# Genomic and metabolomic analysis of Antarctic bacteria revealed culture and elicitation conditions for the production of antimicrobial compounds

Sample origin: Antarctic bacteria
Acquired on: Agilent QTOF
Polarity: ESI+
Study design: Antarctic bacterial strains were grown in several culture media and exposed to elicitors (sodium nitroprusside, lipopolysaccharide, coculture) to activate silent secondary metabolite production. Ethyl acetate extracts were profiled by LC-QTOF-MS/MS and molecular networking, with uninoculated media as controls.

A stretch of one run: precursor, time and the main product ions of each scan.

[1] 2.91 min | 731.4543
57.9522 (5), 59.0474 (21), 365.8067 (1), 476.4599 (4), 489.2083 (5), 519.3331 (5), 602.3505 (2), 714.4026 (2), 723.5358 (11), 729.0062 (4), 731.4471 (100)

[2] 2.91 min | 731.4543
57.0335 (30), 117.0882 (22), 133.0849 (43), 139.0722 (32), 205.1179 (21), 222.2690 (26), 227.1250 (20), 272.2641 (15), 277.1407 (100), 307.1866 (57), 401.2914 (56), 435.2541 (43), 472.1978 (25), 489.2055 (30), 496.3028 (21), 528.2755 (16), 533.2944 (23), 546.9189 (60), 602.3346 (39), 713.4225 (58), 714.4382 (25), 716.2515 (42)

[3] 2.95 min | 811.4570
434.7580 (1), 471.2661 (2), 617.3099 (2), 630.2462 (2), 630.9851 (1), 702.3371 (2), 730.4036 (2), 737.4406 (1), 777.3956 (2), 811.4576 (100)

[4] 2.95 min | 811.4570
403.1443 (4), 457.3109 (2), 639.3328 (4), 653.3224 (3), 697.4067 (1), 729.4449 (8), 751.4318 (9), 752.4837 (1), 783.4700 (1), 811.4523 (100)

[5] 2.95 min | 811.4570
184.7827 (6), 391.1630 (5), 540.7549 (6), 665.4338 (3), 681.4222 (5), 697.4890 (5), 716.4041 (5), 729.4469 (19), 730.4567 (1), 735.4419 (3), 737.3292 (2), 737.4103 (16), 751.4402 (30), 752.2849 (6), 752.4276 (23), 752.9774 (4), 753.0911 (2), 753.4382 (4), 775.5781 (5), 783.4200 (7), 798.0310 (5), 811.4536 (100)

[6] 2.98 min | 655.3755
137.0976 (100), 269.1687 (19), 350.2036 (50), 411.2380 (33), 419.3277 (16), 443.2318 (12), 520.8942 (9), 599.3834 (11), 603.4282 (14), 637.4050 (39), 638.4940 (24)

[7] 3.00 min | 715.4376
371.7029 (1), 512.5076 (1), 663.4515 (1), 683.4347 (1), 715.4420 (100)

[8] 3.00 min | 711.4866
251.1575 (4), 252.1651 (4), 255.1187 (4), 282.1776 (3), 321.2132 (2), 376.2431 (2), 391.8958 (1), 407.2542 (2), 433.2976 (4), 476.3113 (3), 643.3972 (1), 645.4200 (2), 661.4293 (2), 662.4242 (12), 662.4543 (12), 663.4265 (3), 678.5074 (2), 679.4186 (4), 680.4360 (4), 694.4705 (1), 709.8724 (1), 711.4900 (100)

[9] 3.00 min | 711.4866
133.0830 (11), 172.1057 (13), 217.1577 (18), 251.1646 (17), 299.2049 (12), 311.1826 (17), 336.2208 (11), 375.2635 (17), 393.2604 (25), 435.3112 (34), 436.3066 (14), 447.3158 (25), 448.3169 (24), 572.3901 (12), 581.4108 (18), 644.4216 (52), 647.4188 (12), 659.1840 (16), 661.4231 (15), 662.4315 (100), 679.4334 (12), 711.4911 (100)

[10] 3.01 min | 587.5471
573.3866 (1), 587.5498 (100)

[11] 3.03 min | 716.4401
583.8901 (1), 617.0354 (1), 622.3990 (1), 656.6727 (1), 714.8283 (1), 716.4412 (100)

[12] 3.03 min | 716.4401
175.9550 (2), 195.0035 (2), 238.1056 (1), 293.1258 (3), 357.2011 (2), 360.2139 (2), 470.2814 (2), 475.2938 (3), 533.3743 (1), 647.1302 (3), 666.4289 (3), 672.4422 (3), 675.5204 (2), 684.4081 (3), 698.2388 (2), 698.4348 (3), 699.4545 (1), 701.4158 (19), 702.4208 (3), 702.9081 (1), 714.3660 (1), 716.4407 (100)

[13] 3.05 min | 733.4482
55.0050 (1), 123.0407 (4), 666.8760 (1), 715.4371 (1), 729.3243 (1), 733.4499 (100)

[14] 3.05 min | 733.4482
107.9641 (1), 161.0997 (1), 242.2934 (3), 413.2065 (1), 433.8986 (1), 436.2572 (1), 453.1890 (1), 469.2845 (1), 496.2956 (1), 643.4407 (2), 671.4099 (1), 672.4505 (2), 689.4525 (12), 690.4769 (2), 699.3553 (1), 715.4341 (8), 716.4366 (5), 733.4479 (100)

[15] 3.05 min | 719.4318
177.1234 (1), 343.2902 (2), 395.0869 (1), 429.0506 (1), 493.4625 (1), 583.8675 (1), 671.4291 (3), 673.4102 (1), 701.4330 (3), 702.4205 (1), 703.4291 (1), 719.4353 (100)

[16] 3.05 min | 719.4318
59.0588 (1), 97.0979 (3), 125.0936 (7), 141.0855 (2), 185.1178 (1), 243.1673 (1), 251.1630 (1), 267.1307 (2), 274.9982 (1), 319.9691 (1), 341.1465 (2), 372.1633 (2), 419.2694 (2), 461.3289 (2), 475.2915 (2), 493.3098 (1), 527.6561 (1), 701.4155 (9), 702.4308 (2), 713.0518 (1), 716.3904 (1), 719.4359 (100)

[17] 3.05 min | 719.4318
69.0316 (2), 75.0461 (7), 93.0688 (3), 107.0876 (3), 153.0936 (7), 182.0912 (3), 185.1242 (3), 249.1504 (6), 267.1157 (8), 391.2682 (3), 395.2436 (3), 463.3066 (3), 476.3020 (2), 675.4297 (3), 682.1519 (5), 683.3983 (4), 683.4255 (3), 701.4136 (32), 702.4213 (20), 703.4217 (4), 704.4293 (4), 719.4359 (100)

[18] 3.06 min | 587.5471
513.0095 (1), 587.5474 (100)

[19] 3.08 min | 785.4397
87.0443 (5), 196.0905 (1), 541.9360 (2), 611.4147 (4), 649.9500 (6), 651.9699 (1), 770.0648 (5), 780.7220 (1), 785.4424 (100)

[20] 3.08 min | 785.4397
59.0488 (7), 125.0930 (12), 412.2877 (3), 433.3002 (3), 522.3326 (10), 613.3895 (2), 658.3843 (2), 673.4497 (6), 691.4578 (3), 695.4418 (2), 710.4617 (5), 729.4707 (1), 736.4487 (6), 754.4869 (4), 757.5092 (2), 781.0820 (2), 781.7682 (3), 783.7513 (1), 785.4376 (100)

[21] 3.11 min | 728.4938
191.1832 (1), 207.1365 (3), 265.1621 (1), 294.2108 (2), 304.9526 (2), 331.2161 (2), 349.2353 (3), 354.2274 (1), 393.2553 (2), 394.2612 (1), 397.2672 (1), 465.3108 (1), 644.4232 (1), 661.4315 (4), 662.4543 (1), 663.4251 (3), 675.4503 (1), 679.4435 (3), 680.4518 (3), 681.0865 (1), 693.4688 (1), 728.4932 (100)

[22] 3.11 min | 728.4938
155.1023 (8), 163.1088 (5), 191.1361 (5), 234.1615 (7), 269.1703 (7), 353.2280 (13), 375.2503 (11), 379.2854 (4), 391.2534 (7), 393.2572 (6), 394.2572 (5), 435.2615 (4), 447.3018 (10), 465.3102 (5), 643.4133 (14), 644.4084 (4), 661.4277 (42), 662.4289 (21), 663.4357 (8), 679.4459 (23), 680.4380 (11), 728.4918 (100)

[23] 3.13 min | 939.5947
117.0882 (2), 219.1752 (2), 427.0974 (2), 804.8601 (1), 813.3307 (1), 935.4379 (2), 939.5983 (100)

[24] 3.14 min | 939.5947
157.1162 (5), 485.9566 (1), 707.7006 (3), 924.4191 (1), 939.5977 (100)

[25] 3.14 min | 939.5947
200.1020 (7), 309.1878 (3), 600.3795 (5), 657.4615 (1), 661.3951 (2), 893.5829 (2), 939.5945 (100)

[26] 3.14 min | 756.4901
119.0845 (15), 157.1280 (11), 449.3004 (4), 590.1585 (2), 605.2903 (9), 619.9766 (4), 671.4079 (1), 691.4301 (2), 707.4364 (14), 708.4304 (4), 710.4505 (7), 741.5028 (4), 751.0726 (8), 756.4984 (100)

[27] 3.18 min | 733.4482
523.3632 (15), 523.3916 (4), 689.4592 (10), 715.4308 (24), 733.4490 (100)

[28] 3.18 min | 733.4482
426.0271 (8), 733.4504 (100)

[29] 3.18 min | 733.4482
372.3958 (13), 689.4763 (7), 715.4391 (15), 716.4263 (7), 733.4521 (100)

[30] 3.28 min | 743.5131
125.0967 (72), 149.0960 (82), 150.0965 (33), 167.1053 (39), 173.1057 (26), 197.1240 (32), 217.1536 (28), 223.1339 (35), 245.1538 (23), 247.1630 (36), 263.1560 (29), 265.1822 (24), 266.1852 (23), 321.2033 (31), 332.2333 (41), 408.2865 (36), 450.2872 (24), 462.3218 (39), 498.3302 (26), 658.4359 (96), 676.4664 (24), 729.4607 (100)

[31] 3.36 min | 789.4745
237.1128 (1), 789.4805 (100)

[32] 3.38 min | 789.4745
559.4803 (1), 789.4799 (100)

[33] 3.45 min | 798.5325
59.0594 (4), 113.0928 (4), 179.1398 (4), 207.1355 (3), 215.1445 (2), 389.2650 (7), 449.3093 (4), 450.3211 (1), 505.1064 (2), 517.3412 (2), 535.3721 (2), 616.4843 (1), 621.4064 (2), 639.4283 (1), 657.3021 (2), 657.4193 (3), 731.4331 (2), 756.7303 (1), 794.0961 (1), 794.5737 (1), 795.0123 (1), 798.5334 (100)

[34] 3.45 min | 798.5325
81.0658 (6), 123.1204 (8), 125.0931 (9), 175.1215 (6), 229.1975 (10), 322.2001 (8), 405.2589 (8), 450.3089 (9), 494.8770 (6), 517.3626 (13), 639.4236 (8), 657.4302 (21), 658.4443 (6), 696.4829 (12), 714.4738 (6), 716.5372 (6), 731.4603 (30), 732.4659 (13), 733.4742 (14), 749.4791 (6), 750.4661 (9), 798.5399 (100)

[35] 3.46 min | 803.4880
71.0826 (4), 89.0618 (2), 101.1006 (3), 130.1589 (14), 312.7548 (9), 323.2216 (3), 328.1286 (2), 332.2944 (3), 352.2491 (9), 375.1973 (3), 389.2641 (3), 422.2297 (5), 495.0620 (5), 564.3809 (4), 579.1229 (3), 609.3386 (2), 635.8756 (2), 697.6808 (7), 744.5238 (3), 800.1670 (2), 803.4913 (100)

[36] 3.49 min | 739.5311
483.2807 (2), 498.3068 (1), 533.3839 (2), 672.1125 (1), 735.3494 (1), 735.6317 (1), 739.5354 (100)

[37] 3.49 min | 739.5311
89.0607 (1), 99.0791 (1), 157.1199 (1), 159.0671 (2), 171.1206 (2), 267.1708 (1), 293.2325 (1), 299.2568 (1), 430.9010 (1), 438.3406 (1), 483.2982 (2), 484.2987 (1), 497.3071 (1), 633.4910 (1), 639.4130 (1), 657.4487 (1), 675.4351 (1), 734.8359 (1), 736.1279 (1), 739.5350 (100)

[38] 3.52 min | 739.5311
85.0268 (1), 171.0965 (2), 281.0462 (2), 337.3250 (1), 430.0833 (2), 470.9291 (1), 605.9366 (1), 676.4361 (1), 702.2014 (1), 739.5342 (100)

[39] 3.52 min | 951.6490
227.9642 (1), 338.2272 (1), 465.3289 (1), 608.5537 (2), 695.4175 (4), 798.1667 (1), 883.7599 (2), 945.4493 (1), 948.8760 (1), 951.6567 (100)

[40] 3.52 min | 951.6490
59.0472 (4), 87.0435 (6), 175.1313 (7), 284.7008 (10), 338.2299 (6), 339.0816 (4), 345.2336 (4), 375.1922 (11), 376.1969 (6), 400.7416 (5), 526.3466 (5), 555.3087 (4), 653.3904 (5), 672.9697 (5), 693.4986 (4), 695.4074 (37), 696.4148 (11), 703.4858 (5), 713.4341 (5), 738.4919 (4), 943.7017 (5), 951.6526 (100)

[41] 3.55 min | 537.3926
226.9635 (1), 281.2900 (1), 469.9175 (2), 537.3924 (100)

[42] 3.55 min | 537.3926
152.0036 (1), 207.0719 (2), 212.1985 (2), 265.9533 (1), 282.0496 (2), 282.2773 (3), 283.1664 (1), 283.2821 (1), 299.2968 (2), 343.0071 (1), 537.3930 (100)

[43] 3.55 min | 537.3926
85.9958 (22), 90.9783 (46), 91.0525 (52), 95.0831 (56), 105.0679 (24), 131.0876 (11), 133.0808 (22), 145.1003 (57), 267.2671 (82), 267.3102 (5), 282.2784 (72), 282.2996 (41), 283.2758 (100), 328.2896 (42), 537.3988 (15)

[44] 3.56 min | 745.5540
93.8904 (2), 299.2525 (1), 327.2900 (1), 435.2309 (5), 541.9521 (3), 573.0471 (2), 609.7897 (4), 673.3638 (1), 678.6142 (2), 699.4164 (2), 717.4637 (2), 741.3514 (3), 742.8770 (2), 743.7961 (1), 745.5591 (100)

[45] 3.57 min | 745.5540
53.9238 (2), 57.0327 (9), 59.0519 (5), 81.0664 (2), 204.9129 (1), 341.9825 (1), 342.7506 (5), 421.8256 (9), 435.2315 (1), 461.1906 (2), 479.3628 (4), 509.3656 (3), 556.0234 (3), 609.4309 (2), 638.4869 (2), 655.3788 (2), 660.4379 (1), 708.4628 (2), 729.5359 (4), 741.4451 (1), 743.2634 (1), 745.5552 (100)

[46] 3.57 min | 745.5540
59.0501 (4), 86.0978 (7), 111.1136 (9), 117.0887 (5), 128.9703 (4), 133.0911 (11), 148.9545 (4), 154.0805 (3), 198.0855 (5), 273.1775 (5), 349.2288 (4), 393.3199 (4), 415.0840 (9), 435.2265 (19), 464.2962 (9), 489.3156 (5), 489.3445 (9), 645.3000 (3), 657.5485 (6), 707.4684 (4), 729.4620 (27), 745.5541 (100)

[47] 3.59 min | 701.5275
69.0705 (2), 160.0395 (4), 374.2626 (5), 430.9026 (5), 430.9281 (2), 565.8848 (1), 568.9662 (2), 631.1165 (1), 645.3802 (4), 646.2328 (3), 697.5901 (1), 701.5311 (100)

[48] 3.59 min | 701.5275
59.0509 (7), 110.0296 (5), 118.0819 (4), 214.1319 (2), 237.1230 (6), 354.6683 (4), 355.0675 (4), 362.9220 (9), 557.3037 (2), 576.9644 (3), 643.4756 (4), 645.3759 (12), 646.3901 (11), 647.3125 (3), 647.3672 (4), 648.5386 (3), 687.4252 (4), 701.5342 (100)

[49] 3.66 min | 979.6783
242.1232 (2), 388.2082 (1), 695.4124 (5), 696.4064 (1), 975.2032 (1), 976.7831 (1), 979.6830 (100)

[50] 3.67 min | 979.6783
57.0315 (2), 59.0516 (2), 117.0852 (3), 159.1367 (2), 239.1138 (3), 283.2531 (1), 327.7299 (2), 355.0345 (1), 481.7211 (1), 534.3751 (1), 561.0489 (3), 665.5110 (2), 685.5414 (1), 688.5408 (2), 695.4083 (15), 696.4089 (4), 697.4165 (2), 713.4120 (1), 737.4796 (1), 866.5970 (1), 912.6718 (1), 979.6834 (100)

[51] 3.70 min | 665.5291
117.0891 (1), 151.0538 (1), 257.1899 (1), 312.2936 (1), 328.0759 (1), 367.7606 (2), 377.2177 (1), 385.1540 (1), 442.1996 (1), 471.3917 (1), 495.2885 (1), 497.2723 (1), 552.3252 (1), 553.3323 (2), 608.3732 (1), 608.4252 (1), 609.3980 (5), 610.4041 (2), 611.3981 (1), 665.5314 (100)

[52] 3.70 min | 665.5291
57.0700 (8), 135.1147 (3), 310.2782 (5), 311.2922 (5), 327.0836 (4), 329.0789 (3), 365.1727 (3), 383.1419 (9), 384.1342 (3), 385.1407 (4), 439.2037 (6), 440.1226 (2), 440.2029 (11), 441.2098 (12), 495.2623 (4), 496.2663 (26), 497.2739 (29), 498.2879 (8), 551.3232 (3), 552.3220 (3), 553.3391 (9), 665.5314 (100)

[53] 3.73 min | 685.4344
685.4371 (100)

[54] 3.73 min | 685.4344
685.4366 (100)

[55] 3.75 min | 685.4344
685.4370 (100)

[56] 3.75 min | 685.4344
685.4376 (100), 685.6409 (1), 685.8394 (1)

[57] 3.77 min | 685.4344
685.4404 (100), 685.7144 (1)

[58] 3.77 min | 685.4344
497.2737 (1), 685.4408 (100)

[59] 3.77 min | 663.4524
57.0705 (14), 327.0793 (7), 383.1459 (12), 439.2056 (40), 440.2093 (5), 495.2692 (100), 496.2736 (28), 551.3317 (14), 552.3324 (6)

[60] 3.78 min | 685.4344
681.5704 (1), 685.4392 (100)

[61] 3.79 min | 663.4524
57.0687 (14), 327.0768 (5), 383.1378 (17), 439.2018 (46), 440.2056 (13), 495.2694 (100), 496.2665 (32), 497.2720 (7), 551.3208 (17), 552.3281 (6)

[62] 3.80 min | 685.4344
683.5341 (1), 685.4381 (100)

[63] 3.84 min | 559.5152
61.9473 (1), 559.5190 (100)
